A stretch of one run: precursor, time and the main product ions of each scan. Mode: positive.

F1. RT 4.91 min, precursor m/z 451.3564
# dominant (70-100%)
89.0156
# major (30-70%)
133.0497
# minor (10-30%)
71.0377,85.0555,90.0190,177.0833,268.2066,394.3337
# trace (0-10%)
86.9978,134.0527

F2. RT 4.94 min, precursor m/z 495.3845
# dominant (70-100%)
89.0155,133.0498
# major (30-70%)
298.2578,474.3677
# minor (10-30%)
85.0567,177.0837,270.2235,308.1845,362.2375,475.3690

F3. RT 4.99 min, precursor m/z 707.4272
# dominant (70-100%)
133.0502
# major (30-70%)
89.0156,177.0834
# minor (10-30%)
85.0561,169.1654,213.1970,221.1149,257.2278,627.4702
# trace (0-10%)
301.2580

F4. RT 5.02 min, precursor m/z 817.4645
# dominant (70-100%)
737.5056
# major (30-70%)
738.5092
# minor (10-30%)
739.5121

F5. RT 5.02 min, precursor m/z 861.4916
# dominant (70-100%)
781.5328
# major (30-70%)
782.5363
# minor (10-30%)
783.5399
# trace (0-10%)
784.5419

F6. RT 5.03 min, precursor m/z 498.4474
# dominant (70-100%)
270.2240,298.2579
# minor (10-30%)
271.2278,299.2614
# trace (0-10%)
88.0314,106.0455,227.1779,255.2122,288.2358,316.2695

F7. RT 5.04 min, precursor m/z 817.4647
# dominant (70-100%)
737.5059
# major (30-70%)
738.5095
# minor (10-30%)
739.5123

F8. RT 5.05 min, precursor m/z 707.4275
# dominant (70-100%)
133.0502
# major (30-70%)
89.0155,177.0833
# minor (10-30%)
169.1648,221.1154,257.2266,627.4677
# trace (0-10%)
117.0530,134.0539,213.1976

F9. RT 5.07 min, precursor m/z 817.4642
# dominant (70-100%)
737.5059
# major (30-70%)
738.5097
# minor (10-30%)
739.5131

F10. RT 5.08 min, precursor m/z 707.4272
# dominant (70-100%)
89.0158,133.0500
# major (30-70%)
177.0831
# minor (10-30%)
117.0524,169.1655,221.1150,257.2271
# trace (0-10%)
213.1972,627.4658,666.9178

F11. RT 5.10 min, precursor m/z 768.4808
# dominant (70-100%)
693.4788
# minor (10-30%)
89.0152,133.0502,177.0831,688.5234
# trace (0-10%)
169.1652,257.2281,671.4961,689.5281,694.4815

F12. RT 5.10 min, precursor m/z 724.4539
# dominant (70-100%)
649.4511
# minor (10-30%)
89.0156,133.0501,177.0837,385.1685,644.4954
# trace (0-10%)
257.2281,495.2595,551.3275,627.4689

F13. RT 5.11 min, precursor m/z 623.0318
# dominant (70-100%)
540.0034,623.0317
# major (30-70%)
477.9832
# minor (10-30%)
393.9606,413.9685,415.9639,455.9804,475.9883,541.0046,558.0134

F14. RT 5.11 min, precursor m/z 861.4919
# dominant (70-100%)
781.5325
# major (30-70%)
782.5364
# minor (10-30%)
783.5385

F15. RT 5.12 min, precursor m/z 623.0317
# dominant (70-100%)
540.0027,623.0319
# major (30-70%)
477.9831,558.0135
# minor (10-30%)
393.9608,413.9671,415.9641,455.9806,475.9875,541.0056

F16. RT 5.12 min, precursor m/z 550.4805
# dominant (70-100%)
270.2240
# major (30-70%)
350.2930
# minor (10-30%)
271.2272,351.2961,473.3397
# trace (0-10%)
106.0454,227.1772,288.2357,307.2474,368.3035

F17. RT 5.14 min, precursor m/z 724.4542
# dominant (70-100%)
649.4496
# major (30-70%)
385.1672
# minor (10-30%)
89.0158,133.0504,177.0831,386.1716,495.2625,551.3269,607.3921,644.4971

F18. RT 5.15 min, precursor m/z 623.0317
# dominant (70-100%)
540.0026,623.0317
# major (30-70%)
477.9831
# minor (10-30%)
393.9606,413.9680,415.9637,455.9811,475.9872,558.0134
# trace (0-10%)
541.0055

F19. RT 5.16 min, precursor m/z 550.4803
# dominant (70-100%)
350.2928
# major (30-70%)
473.3395
# minor (10-30%)
270.2239,351.2955
# trace (0-10%)
106.0451,124.0496,227.1775,271.2271,288.2370,474.3446

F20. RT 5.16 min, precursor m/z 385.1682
# dominant (70-100%)
385.1677
# trace (0-10%)
95.0445,97.0560,121.0608,123.0461,125.0190,135.0797,137.0237,139.0379,235.1823

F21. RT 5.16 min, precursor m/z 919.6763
# dominant (70-100%)
919.6760
# trace (0-10%)
227.1775,228.1810,229.1837,825.5535,915.7250,916.7243

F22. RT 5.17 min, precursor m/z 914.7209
# dominant (70-100%)
227.1774
# minor (10-30%)
228.1805,914.7208
# trace (0-10%)
89.0154,133.0496,177.0833,257.2277,271.2069

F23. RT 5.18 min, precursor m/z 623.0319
# dominant (70-100%)
540.0023,623.0311
# major (30-70%)
477.9830
# minor (10-30%)
393.9602,415.9637,455.9792,475.9868,558.0137
# trace (0-10%)
413.9673,541.0048

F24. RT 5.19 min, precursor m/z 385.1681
# dominant (70-100%)
385.1686
# minor (10-30%)
142.9042
# trace (0-10%)
98.9429,107.0439,109.0247,113.0178,123.0426,177.0947,383.1733,383.2710

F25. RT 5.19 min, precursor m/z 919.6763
# dominant (70-100%)
919.6753
# trace (0-10%)
89.0148,227.1776,228.1808,622.0278,623.0306,825.5542,826.5657,916.7283,917.6559

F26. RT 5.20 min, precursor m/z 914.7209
# dominant (70-100%)
227.1776
# minor (10-30%)
228.1808
# trace (0-10%)
89.0150,133.0508,199.1424,213.1982,271.2050,914.7220

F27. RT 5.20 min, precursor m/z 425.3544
# dominant (70-100%)
385.1688
# major (30-70%)
155.0381
# minor (10-30%)
81.0239,109.0239,127.0383,383.1749,386.1721
# trace (0-10%)
71.0365,156.0408,403.1820

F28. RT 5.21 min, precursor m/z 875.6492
# dominant (70-100%)
875.6497
# trace (0-10%)
227.1780,228.1811,229.1838,872.7011

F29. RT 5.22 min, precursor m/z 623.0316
# dominant (70-100%)
540.0029,623.0319
# major (30-70%)
477.9836
# minor (10-30%)
393.9604,413.9677,415.9640,455.9800,475.9880,558.0141
# trace (0-10%)
541.0043

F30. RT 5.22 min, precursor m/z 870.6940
# dominant (70-100%)
227.1777
# minor (10-30%)
228.1810,870.6941
# trace (0-10%)
89.0152,133.0493,271.2091

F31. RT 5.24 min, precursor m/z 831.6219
# dominant (70-100%)
831.6223
# trace (0-10%)
227.1777,228.1808,229.1827

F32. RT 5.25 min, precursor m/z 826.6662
# dominant (70-100%)
227.1775
# minor (10-30%)
228.1810,826.6666
# trace (0-10%)
89.0153,133.0499

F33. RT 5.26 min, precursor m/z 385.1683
# dominant (70-100%)
383.1743,385.1690
# major (30-70%)
142.9045
# trace (0-10%)
99.0006,109.0257,123.0443,155.0729,160.9185,179.0779,303.2111

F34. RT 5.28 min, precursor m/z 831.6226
# dominant (70-100%)
831.6219
# trace (0-10%)
227.1769,228.1812,229.1850

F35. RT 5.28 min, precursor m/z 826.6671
# dominant (70-100%)
227.1774
# minor (10-30%)
228.1813
# trace (0-10%)
89.0166,133.0503,271.2079,826.6659

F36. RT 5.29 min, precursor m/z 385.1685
# dominant (70-100%)
383.1747,385.1673
# major (30-70%)
142.9048
# minor (10-30%)
109.0247,123.0428
# trace (0-10%)
97.0223,159.0866,160.9190,181.0929,299.0464

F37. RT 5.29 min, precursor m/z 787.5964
# dominant (70-100%)
787.5949
# trace (0-10%)
124.0498,227.1779,228.1810,784.6479

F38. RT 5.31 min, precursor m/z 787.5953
# dominant (70-100%)
787.5953
# trace (0-10%)
227.1774,228.1816

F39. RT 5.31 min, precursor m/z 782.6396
# dominant (70-100%)
227.1775
# minor (10-30%)
228.1812
# trace (0-10%)
89.0156,782.6396

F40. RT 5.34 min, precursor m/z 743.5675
# dominant (70-100%)
743.5677
# trace (0-10%)
227.1777,228.1816,229.1849,383.1731

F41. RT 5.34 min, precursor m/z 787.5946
# dominant (70-100%)
787.5950
# trace (0-10%)
122.0582,124.0494,227.1766,228.1807,495.2608,551.3281,607.3885,608.3953,663.4562

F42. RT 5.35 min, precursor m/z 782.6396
# dominant (70-100%)
227.1776
# minor (10-30%)
228.1807
# trace (0-10%)
122.0587,124.0496,271.2108,495.2596,551.3257,782.6421

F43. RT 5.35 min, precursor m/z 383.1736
# dominant (70-100%)
142.9044,383.1740
# trace (0-10%)
109.0620,119.0490,123.0437,137.0644,139.0385,144.9021,160.9174,163.0798

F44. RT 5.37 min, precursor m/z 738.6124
# dominant (70-100%)
227.1776
# minor (10-30%)
228.1813
# trace (0-10%)
738.6128

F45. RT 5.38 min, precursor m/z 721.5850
# dominant (70-100%)
227.1775
# minor (10-30%)
228.1808,383.1730
# trace (0-10%)
385.1685,495.2609,551.3254,607.3907,663.4551

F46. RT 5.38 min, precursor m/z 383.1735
# dominant (70-100%)
383.1735
# major (30-70%)
142.9045
# trace (0-10%)
109.0609,121.0612,123.0442,125.0592,153.0182,161.1011,173.0640,303.2073

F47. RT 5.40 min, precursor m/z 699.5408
# dominant (70-100%)
699.5405
# trace (0-10%)
227.1775,228.1812

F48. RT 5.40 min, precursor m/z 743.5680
# dominant (70-100%)
743.5673
# trace (0-10%)
124.0505,227.1776,228.1800,229.1866,383.1741,385.1687,551.3248,607.3938,649.4454

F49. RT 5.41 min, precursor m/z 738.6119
# dominant (70-100%)
227.1777
# minor (10-30%)
228.1813

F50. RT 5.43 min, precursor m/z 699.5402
# dominant (70-100%)
699.5406
# trace (0-10%)
227.1778,228.1809

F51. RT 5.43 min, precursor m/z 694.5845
# dominant (70-100%)
227.1775
# minor (10-30%)
228.1812
# trace (0-10%)
694.5853

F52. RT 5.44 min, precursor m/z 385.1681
# dominant (70-100%)
385.1685
# minor (10-30%)
142.9035,383.1757
# trace (0-10%)
121.0658,123.0420,124.0471,137.0599,163.0790,223.0419,225.0202

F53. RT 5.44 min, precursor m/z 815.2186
# dominant (70-100%)
299.0453,355.0573
# major (30-70%)
167.0249,239.0726,356.0575,359.0173
# minor (10-30%)
225.0198,284.9929,300.0463,357.0561

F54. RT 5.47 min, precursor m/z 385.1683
# dominant (70-100%)
385.1678
# minor (10-30%)
142.9040,383.1737
# trace (0-10%)
98.9410,109.0603,121.0623,123.0434,124.0481,144.9022,153.0574

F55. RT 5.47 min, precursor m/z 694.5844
# dominant (70-100%)
227.1777
# minor (10-30%)
228.1810
# trace (0-10%)
255.2118,622.1703,624.1643,691.5029

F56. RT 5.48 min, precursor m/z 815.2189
# dominant (70-100%)
737.5068
# major (30-70%)
239.0730,299.0445,355.0601
# minor (10-30%)
167.0276,284.9930,356.0598,359.0181,451.1620,738.5124

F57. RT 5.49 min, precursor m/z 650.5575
# dominant (70-100%)
227.1776
# minor (10-30%)
228.1812
# trace (0-10%)
650.5587

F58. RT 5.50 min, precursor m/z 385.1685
# dominant (70-100%)
385.1685
# trace (0-10%)
95.0424,97.0230,121.0603,123.0422,125.0587,142.9046,149.0991,382.3953,383.1738

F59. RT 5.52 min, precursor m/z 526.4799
# dominant (70-100%)
270.2241,298.2579,326.2914
# minor (10-30%)
106.0457,271.2277,299.2613,327.2945
# trace (0-10%)
227.1776,255.2119,283.2458

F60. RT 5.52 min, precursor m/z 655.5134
# dominant (70-100%)
655.5133
# minor (10-30%)
575.4116
# trace (0-10%)
227.1772,228.1812,576.4157,577.4172

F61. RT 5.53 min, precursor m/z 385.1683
# dominant (70-100%)
385.1682
# trace (0-10%)
107.0414,111.0036,119.0461,121.0590,123.0421,124.0514,139.0390,142.9053,177.0948

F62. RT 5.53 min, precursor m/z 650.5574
# dominant (70-100%)
227.1775
# major (30-70%)
575.4123
# minor (10-30%)
228.1817
# trace (0-10%)
89.0166,133.0498,177.0831,487.3539,553.4276,570.4602,571.4191

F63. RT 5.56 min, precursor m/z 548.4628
# dominant (70-100%)
270.2237
# minor (10-30%)
298.2572,326.2915,352.3088,548.4630
# trace (0-10%)
227.1768,271.2274,288.2382,309.2625,327.2923

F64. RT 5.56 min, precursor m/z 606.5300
# dominant (70-100%)
227.1775
# minor (10-30%)
228.1810
# trace (0-10%)
531.3843

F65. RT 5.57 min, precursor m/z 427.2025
# dominant (70-100%)
427.2021
# minor (10-30%)
142.9040
# trace (0-10%)
123.0438,124.0492,144.8988,160.9182,347.2424,348.2458,385.1692,386.1716

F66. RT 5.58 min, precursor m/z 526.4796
# dominant (70-100%)
270.2238
# major (30-70%)
298.2580,326.2914
# minor (10-30%)
271.2274,299.2614,327.2946
# trace (0-10%)
106.0456,227.1777,283.2457,325.2574

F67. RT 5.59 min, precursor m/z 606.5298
# dominant (70-100%)
227.1777
# minor (10-30%)
228.1815
# trace (0-10%)
133.0496,531.3834

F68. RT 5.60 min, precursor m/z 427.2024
# dominant (70-100%)
427.2025
# minor (10-30%)
142.9041
# trace (0-10%)
123.0443,124.0492,144.8995,160.9200,347.2399,348.2472,385.1671,386.1696

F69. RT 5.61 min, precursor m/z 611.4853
# dominant (70-100%)
611.4850
# major (30-70%)
531.3832
# minor (10-30%)
532.3869
# trace (0-10%)
227.1779,228.1827,533.3907

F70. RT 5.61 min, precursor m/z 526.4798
# dominant (70-100%)
270.2242,325.2576,326.2910
# major (30-70%)
298.2579
# minor (10-30%)
226.1935,227.1784,254.2271,271.2266,282.2619,283.2482

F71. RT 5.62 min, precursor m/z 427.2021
# dominant (70-100%)
427.2022
# minor (10-30%)
142.9043
# trace (0-10%)
121.0639,123.0436,124.0494,144.8997,160.9179,347.2404,348.2430,385.1692

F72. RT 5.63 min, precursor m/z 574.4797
# dominant (70-100%)
352.3087
# major (30-70%)
270.2240,369.2865,574.4805
# minor (10-30%)
353.3110,370.2889
# trace (0-10%)
123.0427,227.1792,271.2271,363.1633

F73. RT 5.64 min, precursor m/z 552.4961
# dominant (70-100%)
352.3086
# major (30-70%)
270.2238
# minor (10-30%)
353.3117
# trace (0-10%)
88.0313,106.0455,227.1777,271.2274,288.2359,309.2635,370.3203

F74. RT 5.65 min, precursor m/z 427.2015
# dominant (70-100%)
427.2029
# minor (10-30%)
142.9043
# trace (0-10%)
89.0138,123.0431,124.0490,133.0499,151.0636,160.9193,347.2409,385.1688

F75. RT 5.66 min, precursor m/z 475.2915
# dominant (70-100%)
251.0261,307.0938
# major (30-70%)
363.1611
# minor (10-30%)
252.0296,308.0973,364.1637,472.2347,473.3398
# trace (0-10%)
419.2289,473.2331

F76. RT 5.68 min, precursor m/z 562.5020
# dominant (70-100%)
227.1775
# minor (10-30%)
228.1809
# trace (0-10%)
369.2865,370.2871,487.3542

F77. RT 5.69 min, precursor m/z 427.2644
# dominant (70-100%)
89.0156,151.0635
# major (30-70%)
142.9049
# minor (10-30%)
71.0371,123.0432,124.0492,124.9534,133.0510,347.2403,385.1692

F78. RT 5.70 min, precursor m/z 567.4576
# dominant (70-100%)
567.4575
# minor (10-30%)
369.2856
# trace (0-10%)
122.0584,124.0491,227.1790,228.1808,255.2107,283.2452,487.3542,488.3563

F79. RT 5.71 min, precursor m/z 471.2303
# dominant (70-100%)
471.2301
# minor (10-30%)
142.9041
# trace (0-10%)
124.0486,160.9182,251.0260,270.2250,307.0938,363.1594,391.2692,392.2686

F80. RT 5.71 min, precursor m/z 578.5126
# dominant (70-100%)
350.2930
# minor (10-30%)
298.2569,351.2962,369.2873
# trace (0-10%)
106.0458,255.2120,299.2618,307.2512,316.2697,368.3066

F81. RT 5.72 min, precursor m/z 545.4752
# dominant (70-100%)
227.1778
# major (30-70%)
124.0499
# minor (10-30%)
228.1805,369.2866
# trace (0-10%)
102.0869,122.0593,123.0421,133.0507,370.2907,493.9977

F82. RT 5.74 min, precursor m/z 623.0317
# dominant (70-100%)
540.0029,623.0318
# major (30-70%)
477.9832,558.0142
# minor (10-30%)
393.9606,413.9689,415.9627,455.9810,475.9879,541.0053

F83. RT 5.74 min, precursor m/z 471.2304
# dominant (70-100%)
471.2306
# minor (10-30%)
142.9044
# trace (0-10%)
124.0492,160.9185,251.0262,307.0945,351.2746,363.1598,391.2693,392.2744

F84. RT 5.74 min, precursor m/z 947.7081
# dominant (70-100%)
947.7075
# trace (0-10%)
227.1788,228.1805,255.2121,256.2133,369.2849,622.0319,943.7468,944.7655

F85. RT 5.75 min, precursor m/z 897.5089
# dominant (70-100%)
471.2307
# major (30-70%)
369.2860
# minor (10-30%)
472.2338
# trace (0-10%)
255.2113,370.2896,473.2314

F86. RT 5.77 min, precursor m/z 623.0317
# dominant (70-100%)
540.0028,623.0315
# major (30-70%)
477.9837
# minor (10-30%)
393.9600,413.9669,415.9626,455.9809,475.9873,558.0139
# trace (0-10%)
541.0054

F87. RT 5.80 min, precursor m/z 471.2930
# dominant (70-100%)
89.0155,133.0501,195.0959
# major (30-70%)
391.3317
# minor (10-30%)
85.0561,107.0298,142.9044,151.0634,177.0831,392.3350

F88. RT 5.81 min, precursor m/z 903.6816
# dominant (70-100%)
903.6815
# trace (0-10%)
227.1778,228.1805,255.2126,256.2168,413.3154,414.3199,515.2598

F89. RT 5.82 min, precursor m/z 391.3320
# dominant (70-100%)
89.0157
# major (30-70%)
133.0501
# minor (10-30%)
85.0560,151.0643,195.0961
# trace (0-10%)
71.0372,90.0186,177.0836,322.2416,389.2343

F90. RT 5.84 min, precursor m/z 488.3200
# dominant (70-100%)
413.3150
# minor (10-30%)
89.0155,133.0500,195.0958,391.3326
# trace (0-10%)
85.0562,107.0304,151.0637,177.0829,392.3344

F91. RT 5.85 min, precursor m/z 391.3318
# dominant (70-100%)
89.0154
# major (30-70%)
133.0501
# minor (10-30%)
71.0372,85.0561
# trace (0-10%)
90.0188,148.9901,177.0821,195.0957,322.2365,389.2458

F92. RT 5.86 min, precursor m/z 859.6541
# dominant (70-100%)
859.6548
# trace (0-10%)
227.1784,228.1810,255.2127,256.2164,413.3142

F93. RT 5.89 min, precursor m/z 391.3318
# dominant (70-100%)
89.0157
# major (30-70%)
133.0501
# minor (10-30%)
85.0553,124.0487,151.0677,195.0943,389.2451
# trace (0-10%)
107.0304,123.0428,177.0818

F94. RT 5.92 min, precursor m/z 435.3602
# dominant (70-100%)
89.0150
# major (30-70%)
133.0510
# minor (10-30%)
71.0379,85.0559,177.0830,239.1278
# trace (0-10%)
83.0412,107.0310,108.0370,109.0611

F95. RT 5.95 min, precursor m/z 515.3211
# dominant (70-100%)
89.0157,133.0502
# major (30-70%)
177.0837,239.1267
# minor (10-30%)
85.0568,124.9531,151.0640,435.3606
# trace (0-10%)
142.9043,195.0961

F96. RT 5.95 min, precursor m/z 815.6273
# dominant (70-100%)
815.6266
# trace (0-10%)
227.1775,228.1814,255.2131,256.2154,457.3428,737.5007,812.6725,813.6759

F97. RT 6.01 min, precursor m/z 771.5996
# dominant (70-100%)
771.6000
# trace (0-10%)
227.1777,228.1814,255.2116,256.2148,589.4280,677.4827,693.4609

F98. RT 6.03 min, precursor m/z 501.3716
# dominant (70-100%)
501.3717
# minor (10-30%)
499.3568

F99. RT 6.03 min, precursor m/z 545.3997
# dominant (70-100%)
545.3994
# minor (10-30%)
543.3842

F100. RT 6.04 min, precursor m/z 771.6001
# dominant (70-100%)
771.5991
# minor (10-30%)
677.4830
# trace (0-10%)
122.0580,124.0488,133.0498,589.4268,590.4321,678.4857,693.4611,694.4623

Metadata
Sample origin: Pseudo-nitzschia multistriata
Acquired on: impact HD
Extract: methanol; C18 solid phase extraction
Material: culture supernatant (exometabolome)
Title: Pseudo-nitzschia multistriata
Accession: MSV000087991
